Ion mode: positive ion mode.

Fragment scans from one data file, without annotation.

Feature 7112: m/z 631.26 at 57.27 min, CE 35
[558.74, 37]
[559.80, 35]
[562.07, 59]
[586.43, 42]
[587.35, 38]
[588.47, 38]
[612.95, 84]
[614.31, 74]
[615.58, 54]
[616.72, 86]
[618.57, 36]
[619.46, 87]
[621.29, 42]
[622.15, 100]

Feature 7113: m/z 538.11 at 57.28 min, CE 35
[298.93, 21]
[299.81, 17]
[474.08, 15]
[476.41, 15]
[493.56, 18]
[520.00, 100]
[521.14, 22]
[522.18, 26]
[523.36, 25]
[524.52, 19]
[525.60, 22]
[527.67, 18]
[528.49, 32]
[529.38, 32]

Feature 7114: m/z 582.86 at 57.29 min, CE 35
[508.94, 49]
[511.02, 23]
[538.05, 37]
[540.06, 45]
[563.73, 25]
[564.55, 41]
[565.41, 64]
[567.67, 100]
[568.48, 23]
[569.51, 22]
[570.25, 28]
[570.92, 42]
[573.03, 44]
[574.05, 98]

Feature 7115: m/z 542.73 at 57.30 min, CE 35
[474.70, 35]
[498.05, 31]
[498.85, 42]
[499.94, 32]
[516.57, 27]
[524.11, 54]
[525.16, 57]
[526.28, 45]
[526.95, 31]
[527.64, 34]
[530.22, 57]
[532.48, 51]
[533.48, 100]
[542.60, 54]

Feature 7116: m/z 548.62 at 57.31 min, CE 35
[420.44, 59]
[475.73, 35]
[476.70, 29]
[484.27, 38]
[485.40, 28]
[488.67, 39]
[504.51, 51]
[506.46, 41]
[530.28, 71]
[531.41, 51]
[532.73, 26]
[533.78, 34]
[536.18, 100]
[539.20, 86]

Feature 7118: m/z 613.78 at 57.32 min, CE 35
[460.19, 100]
[460.94, 59]
[461.56, 26]
[539.92, 15]
[541.76, 31]
[587.85, 19]
[595.14, 21]
[596.22, 34]
[598.08, 18]
[599.09, 16]
[602.40, 22]
[603.85, 21]
[604.87, 31]
[613.65, 18]

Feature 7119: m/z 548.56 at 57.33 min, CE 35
[420.16, 38]
[475.25, 44]
[484.50, 67]
[504.05, 35]
[505.06, 41]
[506.55, 43]
[529.85, 37]
[530.46, 45]
[532.46, 42]
[534.58, 42]
[536.04, 100]
[537.64, 57]
[538.91, 98]
[540.03, 39]

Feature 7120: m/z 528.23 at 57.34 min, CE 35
[453.65, 59]
[471.64, 44]
[483.18, 34]
[484.99, 58]
[501.71, 35]
[502.55, 47]
[509.84, 70]
[510.54, 100]
[511.75, 35]
[512.62, 38]
[513.40, 45]
[515.96, 57]
[518.10, 47]
[518.86, 58]

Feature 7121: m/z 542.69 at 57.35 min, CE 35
[484.85, 60]
[497.84, 49]
[500.04, 56]
[500.67, 43]
[516.54, 51]
[524.26, 81]
[525.20, 74]
[526.31, 100]
[527.26, 44]
[530.11, 68]
[531.01, 56]
[533.15, 81]
[534.02, 92]
[542.69, 53]

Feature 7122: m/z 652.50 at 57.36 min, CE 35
[467.73, 24]
[545.64, 29]
[589.25, 34]
[609.21, 28]
[632.83, 24]
[634.23, 40]
[635.16, 55]
[636.79, 52]
[637.69, 56]
[638.50, 23]
[639.96, 75]
[640.98, 33]
[643.09, 100]
[643.97, 39]

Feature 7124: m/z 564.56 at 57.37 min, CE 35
[207.08, 7]
[235.09, 8]
[392.07, 72]
[392.98, 6]
[440.47, 8]
[441.45, 9]
[442.09, 6]
[445.62, 38]
[454.21, 11]
[479.90, 100]
[480.61, 13]
[543.63, 14]
[551.91, 40]
[552.60, 25]

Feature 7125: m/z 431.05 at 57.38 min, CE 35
[342.01, 45]
[358.72, 58]
[359.78, 100]
[360.80, 64]
[386.02, 34]
[386.86, 46]
[387.92, 38]
[404.78, 37]
[405.61, 40]
[412.91, 42]
[420.98, 44]
[422.00, 60]
[422.91, 52]
[430.94, 39]

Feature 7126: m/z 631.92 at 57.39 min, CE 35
[558.73, 54]
[567.68, 42]
[568.44, 38]
[572.21, 59]
[574.73, 47]
[575.49, 43]
[587.28, 62]
[611.82, 62]
[613.15, 100]
[614.32, 95]
[616.77, 93]
[617.43, 58]
[622.73, 66]
[623.46, 47]

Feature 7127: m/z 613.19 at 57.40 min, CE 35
[460.19, 100]
[460.93, 30]
[521.72, 12]
[539.70, 10]
[540.76, 12]
[541.72, 14]
[552.28, 10]
[594.21, 10]
[595.19, 12]
[597.61, 22]
[600.49, 12]
[601.51, 11]
[603.83, 28]
[604.88, 14]

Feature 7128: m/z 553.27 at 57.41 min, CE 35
[478.71, 42]
[492.89, 39]
[496.77, 36]
[508.67, 47]
[509.81, 50]
[510.68, 71]
[526.66, 38]
[534.91, 56]
[536.39, 34]
[540.05, 36]
[540.99, 82]
[543.03, 34]
[543.63, 57]
[544.23, 100]

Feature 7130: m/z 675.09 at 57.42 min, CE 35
[274.24, 43]
[345.39, 24]
[353.21, 20]
[460.41, 24]
[611.21, 19]
[630.77, 17]
[633.46, 67]
[656.71, 40]
[657.41, 92]
[658.10, 41]
[661.29, 30]
[661.98, 100]
[665.15, 21]
[666.03, 26]

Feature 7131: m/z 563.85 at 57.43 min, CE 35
[234.94, 8]
[392.02, 55]
[436.38, 5]
[440.38, 7]
[441.63, 10]
[445.50, 51]
[454.22, 6]
[473.72, 8]
[479.97, 100]
[503.82, 6]
[543.54, 14]
[551.88, 44]
[552.73, 8]
[554.58, 6]

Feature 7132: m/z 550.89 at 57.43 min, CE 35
[257.08, 32]
[414.31, 36]
[427.39, 32]
[477.35, 31]
[478.79, 29]
[506.60, 40]
[524.40, 35]
[532.25, 100]
[533.30, 58]
[534.24, 47]
[539.79, 32]
[541.19, 58]
[541.97, 76]
[550.62, 31]

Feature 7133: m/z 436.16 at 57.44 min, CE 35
[331.79, 47]
[345.94, 100]
[348.48, 28]
[362.76, 32]
[363.72, 40]
[376.81, 37]
[391.68, 61]
[392.79, 36]
[407.74, 30]
[410.80, 26]
[418.16, 69]
[423.33, 42]
[426.63, 57]
[427.33, 35]

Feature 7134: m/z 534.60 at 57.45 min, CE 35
[460.84, 38]
[475.96, 42]
[476.86, 52]
[489.60, 33]
[490.52, 45]
[493.44, 50]
[508.79, 34]
[516.29, 93]
[517.24, 68]
[518.90, 100]
[522.46, 98]
[524.67, 67]
[525.49, 87]
[534.63, 53]

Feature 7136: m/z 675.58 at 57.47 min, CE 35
[274.18, 34]
[345.34, 16]
[353.20, 14]
[460.38, 14]
[610.96, 16]
[633.27, 46]
[634.16, 20]
[656.68, 15]
[657.63, 96]
[658.57, 15]
[659.72, 13]
[661.18, 19]
[661.99, 100]
[665.94, 24]

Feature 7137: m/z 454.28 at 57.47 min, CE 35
[288.16, 100]
[318.74, 7]
[363.85, 84]
[364.98, 10]
[381.43, 28]
[394.26, 6]
[397.43, 6]
[408.69, 13]
[409.94, 18]
[425.71, 8]
[427.64, 7]
[435.73, 12]
[438.72, 19]
[445.63, 85]

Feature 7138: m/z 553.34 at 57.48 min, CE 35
[408.92, 23]
[478.88, 31]
[480.72, 26]
[495.17, 21]
[495.92, 22]
[498.79, 20]
[534.93, 32]
[535.80, 23]
[537.80, 39]
[539.98, 24]
[541.17, 55]
[542.20, 26]
[543.69, 100]
[544.73, 21]

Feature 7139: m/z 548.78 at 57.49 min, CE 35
[329.20, 41]
[406.43, 45]
[420.53, 72]
[475.51, 52]
[476.66, 50]
[484.37, 76]
[504.02, 50]
[505.96, 41]
[530.28, 66]
[531.36, 48]
[533.39, 63]
[534.25, 43]
[536.50, 72]
[539.41, 100]

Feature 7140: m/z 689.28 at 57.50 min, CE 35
[345.32, 16]
[460.49, 41]
[616.01, 13]
[624.35, 17]
[625.70, 13]
[668.98, 23]
[670.26, 12]
[671.71, 15]
[674.44, 24]
[675.20, 100]
[676.06, 57]
[676.94, 26]
[679.14, 38]
[679.94, 30]

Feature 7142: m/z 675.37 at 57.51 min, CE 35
[274.18, 35]
[353.21, 17]
[460.44, 20]
[529.15, 17]
[610.71, 17]
[630.76, 15]
[632.69, 15]
[633.32, 36]
[634.03, 15]
[656.81, 34]
[657.72, 88]
[661.32, 26]
[662.04, 100]
[666.02, 28]

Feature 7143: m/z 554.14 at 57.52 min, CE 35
[413.54, 27]
[479.76, 21]
[490.06, 16]
[509.31, 15]
[535.61, 54]
[536.61, 16]
[537.57, 20]
[538.53, 54]
[540.06, 17]
[542.24, 23]
[543.90, 71]
[544.91, 100]
[545.55, 21]
[553.96, 22]

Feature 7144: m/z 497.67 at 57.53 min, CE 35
[422.73, 54]
[423.75, 41]
[440.93, 45]
[454.05, 44]
[455.09, 34]
[478.91, 75]
[480.00, 65]
[481.08, 35]
[482.50, 71]
[485.13, 38]
[486.31, 47]
[488.19, 100]
[489.10, 38]
[497.73, 86]

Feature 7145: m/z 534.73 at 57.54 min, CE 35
[448.58, 33]
[489.83, 37]
[491.20, 38]
[492.45, 50]
[493.74, 38]
[508.44, 32]
[515.44, 41]
[516.22, 72]
[517.25, 81]
[518.22, 39]
[519.70, 59]
[522.55, 31]
[524.65, 67]
[525.49, 100]

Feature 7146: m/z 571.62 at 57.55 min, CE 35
[480.74, 44]
[496.87, 100]
[497.90, 28]
[526.73, 29]
[530.43, 14]
[545.96, 15]
[553.22, 52]
[554.17, 16]
[555.41, 22]
[556.32, 14]
[559.34, 57]
[561.44, 56]
[562.34, 53]
[563.50, 14]

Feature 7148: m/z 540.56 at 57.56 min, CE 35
[174.97, 19]
[274.21, 100]
[345.37, 23]
[432.79, 28]
[450.37, 78]
[455.79, 20]
[456.55, 85]
[460.35, 51]
[468.02, 28]
[473.43, 22]
[474.23, 73]
[479.97, 47]
[526.01, 43]
[529.67, 66]

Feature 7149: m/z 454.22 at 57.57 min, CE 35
[288.23, 22]
[363.74, 100]
[379.95, 10]
[381.35, 36]
[408.92, 15]
[410.11, 20]
[425.76, 12]
[436.07, 12]
[437.54, 7]
[438.97, 14]
[443.75, 8]
[445.00, 17]
[445.86, 17]
[454.60, 7]

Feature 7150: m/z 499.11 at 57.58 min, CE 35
[408.91, 14]
[435.06, 20]
[438.85, 14]
[454.92, 13]
[472.47, 17]
[480.62, 42]
[481.52, 18]
[482.38, 16]
[483.22, 16]
[484.14, 16]
[487.10, 24]
[489.67, 100]
[490.49, 33]
[498.80, 36]

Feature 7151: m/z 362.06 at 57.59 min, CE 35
[289.90, 17]
[316.74, 42]
[317.83, 100]
[318.80, 57]
[335.84, 28]
[338.79, 22]
[343.22, 20]
[344.12, 33]
[350.06, 17]
[351.94, 15]
[352.76, 39]
[356.75, 29]
[358.87, 29]
[361.83, 52]

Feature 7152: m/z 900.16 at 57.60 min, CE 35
[633.35, 6]
[646.92, 2]
[648.58, 8]
[652.66, 4]
[662.06, 8]
[666.06, 2]
[674.21, 3]
[675.08, 17]
[676.01, 7]
[683.16, 4]
[683.99, 18]
[685.04, 5]
[882.16, 4]
[887.95, 100]

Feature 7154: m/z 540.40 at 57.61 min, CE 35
[274.24, 100]
[345.21, 33]
[450.30, 75]
[456.25, 77]
[460.28, 50]
[468.06, 27]
[473.63, 97]
[479.22, 28]
[480.06, 30]
[521.75, 25]
[525.97, 39]
[529.03, 41]
[529.65, 55]
[530.77, 30]

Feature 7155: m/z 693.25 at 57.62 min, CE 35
[617.23, 42]
[620.72, 29]
[629.61, 37]
[631.59, 34]
[649.28, 26]
[666.73, 25]
[674.28, 32]
[675.24, 29]
[677.32, 27]
[677.98, 26]
[679.07, 36]
[680.39, 100]
[681.42, 47]
[683.72, 84]

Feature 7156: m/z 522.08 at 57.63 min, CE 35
[462.74, 53]
[463.84, 54]
[477.87, 51]
[478.72, 60]
[495.50, 47]
[496.59, 77]
[503.04, 59]
[504.02, 100]
[504.97, 60]
[506.72, 75]
[509.59, 73]
[510.56, 46]
[512.88, 96]
[521.86, 82]

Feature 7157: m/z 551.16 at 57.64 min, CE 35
[427.33, 43]
[459.38, 28]
[478.90, 32]
[506.69, 45]
[507.83, 32]
[524.46, 52]
[532.83, 100]
[533.82, 37]
[536.16, 44]
[537.24, 29]
[538.57, 33]
[540.35, 32]
[542.01, 82]
[550.91, 30]

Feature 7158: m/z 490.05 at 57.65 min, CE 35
[349.20, 34]
[399.78, 31]
[445.41, 34]
[447.89, 27]
[463.74, 29]
[471.40, 53]
[472.26, 100]
[473.80, 56]
[475.08, 39]
[477.53, 41]
[478.52, 33]
[479.81, 27]
[481.41, 61]
[489.66, 38]

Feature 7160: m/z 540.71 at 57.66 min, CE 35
[274.18, 100]
[345.36, 24]
[432.65, 24]
[450.50, 74]
[455.69, 21]
[456.56, 71]
[460.45, 47]
[467.94, 20]
[473.85, 78]
[474.50, 31]
[480.26, 42]
[525.90, 51]
[529.09, 19]
[529.75, 51]

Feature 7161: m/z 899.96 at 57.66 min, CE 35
[633.55, 5]
[647.18, 3]
[648.30, 9]
[653.11, 4]
[661.61, 9]
[662.57, 2]
[674.41, 3]
[675.01, 17]
[676.04, 7]
[683.19, 6]
[684.07, 17]
[684.97, 4]
[881.82, 5]
[887.72, 100]

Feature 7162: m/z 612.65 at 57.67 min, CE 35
[501.52, 41]
[524.57, 41]
[540.58, 30]
[543.95, 34]
[556.54, 32]
[568.62, 49]
[570.24, 43]
[594.33, 71]
[595.42, 44]
[597.18, 44]
[597.93, 36]
[600.28, 91]
[603.12, 100]
[612.29, 37]

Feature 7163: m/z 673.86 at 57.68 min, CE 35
[610.40, 48]
[611.28, 59]
[629.00, 63]
[629.95, 84]
[630.84, 46]
[631.71, 50]
[655.07, 67]
[655.90, 72]
[656.77, 77]
[657.45, 74]
[658.94, 79]
[660.91, 71]
[664.14, 100]
[665.28, 48]

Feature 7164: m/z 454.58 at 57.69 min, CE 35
[288.28, 36]
[318.89, 17]
[363.81, 100]
[364.94, 11]
[379.73, 10]
[380.69, 10]
[381.49, 26]
[382.52, 9]
[410.00, 23]
[410.86, 10]
[435.97, 13]
[438.89, 29]
[445.18, 21]
[445.87, 34]

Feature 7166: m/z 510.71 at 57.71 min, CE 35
[395.38, 22]
[438.65, 18]
[452.81, 29]
[453.77, 18]
[491.66, 16]
[492.44, 24]
[493.12, 30]
[494.52, 17]
[496.23, 18]
[498.71, 22]
[500.90, 33]
[501.83, 100]
[502.61, 28]
[510.79, 15]

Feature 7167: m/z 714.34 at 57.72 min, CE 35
[623.72, 79]
[639.82, 80]
[640.77, 32]
[641.75, 27]
[652.24, 29]
[653.26, 35]
[655.18, 40]
[695.91, 67]
[696.68, 38]
[698.98, 100]
[700.26, 29]
[701.21, 79]
[702.28, 33]
[704.72, 37]

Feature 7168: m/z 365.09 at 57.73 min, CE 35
[276.83, 27]
[277.83, 29]
[320.85, 100]
[321.80, 82]
[338.73, 48]
[339.59, 27]
[347.04, 33]
[352.42, 28]
[353.37, 71]
[354.48, 38]
[355.70, 51]
[356.73, 34]
[358.63, 31]
[359.65, 42]

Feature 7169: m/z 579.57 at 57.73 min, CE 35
[510.56, 31]
[516.79, 27]
[522.30, 31]
[535.62, 54]
[561.31, 98]
[562.42, 44]
[563.27, 22]
[564.20, 35]
[565.33, 37]
[567.06, 53]
[568.05, 35]
[568.93, 50]
[569.84, 52]
[570.53, 100]

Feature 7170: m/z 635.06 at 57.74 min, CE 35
[544.88, 24]
[560.77, 25]
[563.98, 24]
[566.05, 24]
[590.81, 24]
[616.58, 100]
[617.38, 78]
[618.32, 25]
[620.77, 55]
[621.58, 29]
[622.86, 47]
[624.01, 52]
[625.07, 37]
[626.04, 74]

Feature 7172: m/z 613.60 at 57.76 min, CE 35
[460.12, 97]
[460.90, 100]
[541.51, 43]
[554.22, 15]
[569.92, 19]
[570.77, 17]
[593.55, 27]
[595.53, 23]
[596.43, 30]
[597.91, 27]
[601.71, 84]
[604.17, 56]
[605.52, 26]
[613.45, 19]

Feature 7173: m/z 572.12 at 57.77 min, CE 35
[458.29, 22]
[481.81, 27]
[497.76, 41]
[529.14, 20]
[552.70, 24]
[553.72, 44]
[554.43, 41]
[555.86, 66]
[557.12, 54]
[558.41, 23]
[559.95, 80]
[561.77, 95]
[562.75, 100]
[563.46, 25]

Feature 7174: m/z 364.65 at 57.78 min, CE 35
[290.79, 27]
[303.81, 18]
[319.79, 100]
[320.88, 60]
[336.28, 18]
[337.79, 21]
[338.66, 28]
[341.82, 20]
[346.20, 39]
[347.15, 20]
[354.76, 34]
[355.76, 39]
[361.52, 20]
[364.36, 46]

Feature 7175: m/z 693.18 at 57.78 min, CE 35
[582.26, 31]
[610.32, 30]
[630.08, 29]
[632.33, 27]
[636.14, 27]
[648.69, 23]
[674.78, 100]
[675.72, 38]
[677.02, 25]
[678.03, 34]
[678.98, 30]
[680.68, 91]
[682.21, 29]
[683.51, 77]

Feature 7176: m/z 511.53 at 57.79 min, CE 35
[396.05, 21]
[436.70, 24]
[438.96, 22]
[453.16, 22]
[466.83, 27]
[468.48, 31]
[469.65, 20]
[483.79, 28]
[493.11, 31]
[494.05, 33]
[496.20, 24]
[499.35, 23]
[502.06, 100]
[502.89, 18]

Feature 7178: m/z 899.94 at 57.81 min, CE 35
[633.33, 4]
[648.28, 6]
[652.77, 3]
[661.10, 2]
[661.96, 9]
[665.93, 2]
[674.17, 5]
[675.07, 17]
[675.87, 5]
[683.17, 5]
[683.81, 11]
[684.64, 8]
[881.81, 5]
[887.74, 100]

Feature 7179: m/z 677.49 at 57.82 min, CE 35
[595.70, 21]
[603.13, 28]
[612.35, 18]
[615.16, 19]
[621.77, 20]
[635.41, 49]
[658.81, 69]
[659.42, 67]
[660.56, 29]
[661.72, 58]
[664.42, 27]
[665.13, 27]
[667.89, 100]
[668.54, 34]

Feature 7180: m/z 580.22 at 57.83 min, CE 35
[518.41, 100]
[519.34, 4]
[561.52, 3]
[562.44, 3]
[564.45, 4]
[565.44, 2]
[568.07, 5]
[570.21, 4]
[571.30, 4]

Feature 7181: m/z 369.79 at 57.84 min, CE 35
[242.24, 45]
[242.91, 100]
[325.16, 68]
[326.02, 46]
[327.94, 48]
[344.78, 52]
[345.88, 47]
[350.98, 53]
[352.12, 79]
[358.20, 55]
[359.90, 58]
[360.78, 62]
[363.41, 68]
[369.76, 76]

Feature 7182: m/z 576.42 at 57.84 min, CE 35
[345.19, 22]
[346.37, 39]
[461.20, 52]
[500.99, 43]
[503.65, 26]
[557.72, 41]
[558.32, 100]
[559.29, 75]
[561.21, 30]
[563.73, 56]
[564.44, 25]
[565.23, 25]
[566.04, 24]
[567.02, 53]

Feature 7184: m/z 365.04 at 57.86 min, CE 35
[294.77, 43]
[319.87, 57]
[320.87, 100]
[321.80, 79]
[322.91, 52]
[337.90, 33]
[338.89, 34]
[340.84, 32]
[347.10, 82]
[355.87, 95]
[358.48, 46]
[359.58, 35]
[361.96, 50]
[364.71, 67]

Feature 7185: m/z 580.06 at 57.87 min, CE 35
[518.55, 100]
[519.31, 3]
[561.56, 3]
[562.26, 3]
[567.92, 4]
[570.07, 4]

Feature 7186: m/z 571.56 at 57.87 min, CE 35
[480.89, 36]
[496.76, 100]
[497.91, 20]
[527.11, 19]
[552.95, 29]
[554.09, 19]
[555.58, 21]
[556.36, 33]
[558.31, 14]
[559.34, 25]
[560.00, 24]
[561.27, 50]
[562.00, 50]
[562.97, 16]

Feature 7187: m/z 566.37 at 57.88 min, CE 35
[475.38, 18]
[476.48, 13]
[502.72, 16]
[505.65, 15]
[509.57, 14]
[522.95, 14]
[547.93, 42]
[549.96, 32]
[550.98, 37]
[552.62, 14]
[554.09, 100]
[554.98, 29]
[555.73, 40]
[556.97, 39]

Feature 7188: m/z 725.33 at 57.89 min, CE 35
[651.53, 29]
[653.11, 64]
[658.04, 37]
[659.46, 50]
[680.62, 33]
[682.71, 29]
[707.41, 58]
[708.37, 32]
[709.76, 73]
[710.81, 49]
[711.57, 61]
[712.70, 82]
[713.96, 51]
[715.78, 100]

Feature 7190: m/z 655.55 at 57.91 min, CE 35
[582.03, 43]
[583.31, 56]
[584.99, 37]
[593.42, 37]
[599.61, 34]
[610.76, 33]
[637.10, 41]
[638.00, 66]
[639.96, 65]
[641.46, 68]
[642.92, 47]
[644.14, 32]
[645.44, 42]
[646.16, 100]

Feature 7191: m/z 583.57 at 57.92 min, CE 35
[518.88, 37]
[523.30, 33]
[539.00, 42]
[540.10, 52]
[556.82, 36]
[563.60, 36]
[565.08, 53]
[566.31, 37]
[567.45, 69]
[571.70, 54]
[572.75, 48]
[573.68, 100]
[574.41, 67]
[575.13, 59]

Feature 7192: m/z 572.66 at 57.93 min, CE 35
[478.85, 22]
[481.91, 19]
[507.78, 24]
[511.79, 20]
[527.70, 22]
[553.23, 22]
[554.15, 42]
[554.95, 27]
[556.80, 48]
[559.82, 40]
[560.59, 66]
[561.55, 37]
[562.66, 100]
[563.50, 59]

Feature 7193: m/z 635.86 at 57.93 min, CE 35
[567.09, 29]
[575.32, 34]
[576.47, 35]
[578.90, 34]
[591.71, 27]
[592.97, 77]
[617.32, 100]
[618.33, 77]
[620.11, 50]
[621.42, 29]
[625.48, 63]
[626.15, 73]
[627.24, 29]
[635.71, 40]

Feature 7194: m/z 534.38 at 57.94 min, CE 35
[460.69, 40]
[470.37, 40]
[475.91, 49]
[490.98, 63]
[492.18, 43]
[515.92, 100]
[516.83, 82]
[517.71, 52]
[518.48, 49]
[519.34, 91]
[521.82, 91]
[522.69, 38]
[524.92, 98]
[525.99, 67]

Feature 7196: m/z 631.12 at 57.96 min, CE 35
[564.22, 29]
[566.09, 40]
[573.73, 34]
[586.30, 41]
[587.56, 26]
[588.66, 31]
[612.20, 38]
[613.33, 52]
[614.65, 34]
[615.53, 37]
[616.49, 70]
[618.74, 50]
[620.96, 98]
[622.12, 100]

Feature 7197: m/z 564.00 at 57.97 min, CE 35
[391.90, 23]
[479.79, 41]
[490.01, 22]
[502.01, 28]
[519.44, 22]
[545.44, 39]
[546.21, 45]
[547.32, 17]
[548.55, 35]
[550.03, 20]
[551.44, 56]
[553.58, 22]
[554.74, 100]
[563.66, 18]

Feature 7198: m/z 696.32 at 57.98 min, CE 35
[473.35, 7]
[621.42, 9]
[623.15, 6]
[623.88, 8]
[629.74, 6]
[637.13, 8]
[677.72, 30]
[678.42, 9]
[679.31, 10]
[681.83, 7]
[683.25, 21]
[685.27, 9]
[686.55, 100]
[687.62, 15]

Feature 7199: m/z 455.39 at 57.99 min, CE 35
[364.92, 48]
[381.89, 29]
[399.11, 32]
[411.06, 59]
[412.08, 31]
[412.87, 26]
[426.86, 34]
[428.78, 27]
[437.01, 47]
[438.02, 36]
[439.15, 26]
[440.25, 32]
[443.61, 32]
[446.14, 100]

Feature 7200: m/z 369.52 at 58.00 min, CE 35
[242.90, 71]
[259.83, 38]
[312.73, 39]
[324.60, 43]
[325.81, 87]
[326.92, 46]
[345.74, 52]
[351.25, 69]
[358.63, 45]
[359.80, 48]
[360.51, 77]
[362.65, 54]
[363.75, 100]
[366.23, 57]

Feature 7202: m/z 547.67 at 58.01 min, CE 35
[227.04, 22]
[329.19, 87]
[329.87, 24]
[406.31, 50]
[411.90, 51]
[420.42, 98]
[475.36, 100]
[476.25, 24]
[484.38, 77]
[485.02, 22]
[487.52, 23]
[505.81, 30]
[535.43, 23]
[536.21, 25]

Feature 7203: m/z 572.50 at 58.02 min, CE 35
[478.56, 33]
[481.86, 44]
[497.85, 36]
[499.49, 25]
[501.43, 23]
[511.23, 44]
[527.98, 33]
[554.19, 70]
[556.02, 59]
[557.21, 34]
[560.15, 90]
[561.37, 33]
[562.30, 99]
[563.26, 100]

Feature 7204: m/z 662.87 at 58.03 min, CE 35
[549.76, 17]
[573.48, 18]
[586.53, 17]
[597.60, 22]
[602.98, 37]
[604.30, 22]
[618.92, 37]
[644.49, 63]
[645.37, 35]
[647.90, 51]
[649.97, 31]
[650.74, 53]
[651.35, 67]
[653.58, 100]

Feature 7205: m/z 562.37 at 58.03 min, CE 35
[489.23, 13]
[517.79, 25]
[518.93, 13]
[519.74, 13]
[542.40, 21]
[544.12, 52]
[545.21, 19]
[546.91, 51]
[547.76, 31]
[548.82, 13]
[550.03, 47]
[551.61, 24]
[553.12, 100]
[553.92, 41]

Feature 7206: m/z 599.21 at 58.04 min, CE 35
[448.40, 24]
[524.90, 31]
[534.91, 20]
[537.22, 100]
[538.10, 22]
[555.22, 25]
[580.57, 36]
[581.31, 34]
[582.71, 44]
[583.83, 29]
[584.86, 19]
[586.84, 18]
[588.93, 21]
[590.59, 30]

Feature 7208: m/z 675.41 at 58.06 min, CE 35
[274.25, 45]
[345.27, 21]
[353.12, 19]
[460.36, 21]
[529.00, 16]
[610.79, 19]
[611.53, 16]
[633.42, 67]
[656.67, 19]
[657.41, 87]
[658.07, 46]
[661.43, 48]
[662.09, 100]
[666.08, 38]

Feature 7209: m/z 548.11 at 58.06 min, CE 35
[329.42, 80]
[355.27, 18]
[406.20, 22]
[407.04, 18]
[411.92, 31]
[420.25, 39]
[421.03, 32]
[475.47, 100]
[476.30, 30]
[484.43, 62]
[485.11, 34]
[505.80, 20]
[506.68, 17]
[536.22, 41]

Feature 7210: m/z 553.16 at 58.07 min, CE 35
[478.73, 51]
[479.81, 27]
[480.73, 58]
[491.41, 27]
[496.43, 34]
[508.43, 26]
[509.25, 42]
[534.65, 100]
[535.50, 31]
[538.36, 51]
[540.73, 78]
[542.66, 31]
[543.62, 70]
[544.50, 32]

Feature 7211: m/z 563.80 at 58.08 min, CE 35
[493.33, 29]
[503.68, 21]
[505.48, 26]
[519.67, 48]
[520.86, 26]
[523.54, 22]
[545.16, 90]
[546.18, 50]
[548.58, 24]
[551.34, 23]
[552.13, 23]
[553.14, 34]
[554.32, 100]
[554.98, 63]

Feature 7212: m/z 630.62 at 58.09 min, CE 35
[345.25, 62]
[553.33, 55]
[556.16, 47]
[557.49, 76]
[567.83, 48]
[586.66, 53]
[612.45, 48]
[613.37, 91]
[614.71, 74]
[616.41, 47]
[618.53, 100]
[619.35, 47]
[620.66, 56]
[621.86, 70]

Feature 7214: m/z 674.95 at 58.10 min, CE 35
[274.32, 38]
[460.35, 27]
[610.70, 30]
[611.56, 25]
[632.25, 42]
[633.38, 85]
[656.63, 50]
[657.35, 100]
[659.06, 22]
[661.14, 68]
[661.77, 86]
[662.75, 23]
[665.03, 29]
[665.74, 55]

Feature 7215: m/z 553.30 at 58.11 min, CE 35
[475.32, 14]
[480.02, 10]
[493.13, 17]
[496.34, 14]
[508.46, 11]
[535.22, 27]
[536.53, 21]
[537.56, 11]
[538.38, 13]
[540.93, 18]
[541.91, 18]
[543.32, 100]
[544.00, 41]
[545.09, 27]

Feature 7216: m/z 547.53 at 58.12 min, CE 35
[227.10, 23]
[329.17, 61]
[355.33, 29]
[401.42, 27]
[406.47, 50]
[411.67, 29]
[420.45, 100]
[475.39, 87]
[483.86, 22]
[484.57, 91]
[487.43, 29]
[505.77, 32]
[535.93, 36]
[538.56, 18]

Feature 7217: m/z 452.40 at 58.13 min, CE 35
[361.88, 100]
[379.39, 61]
[380.66, 42]
[407.00, 30]
[407.85, 87]
[408.81, 41]
[423.82, 79]
[425.73, 56]
[434.07, 46]
[435.20, 35]
[436.71, 46]
[440.19, 41]
[442.85, 89]
[443.91, 49]

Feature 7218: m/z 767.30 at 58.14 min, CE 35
[353.23, 26]
[354.20, 19]
[467.19, 28]
[468.39, 29]
[475.45, 95]
[485.31, 55]
[581.49, 26]
[672.72, 62]
[681.56, 94]
[693.47, 30]
[694.51, 20]
[748.87, 100]
[749.75, 20]
[757.48, 49]

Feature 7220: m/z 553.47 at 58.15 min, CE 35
[413.49, 5]
[420.16, 10]
[478.95, 5]
[484.26, 7]
[496.15, 4]
[510.92, 5]
[535.00, 9]
[535.96, 7]
[537.15, 6]
[537.85, 5]
[541.40, 14]
[542.12, 5]
[543.41, 100]
[544.65, 14]
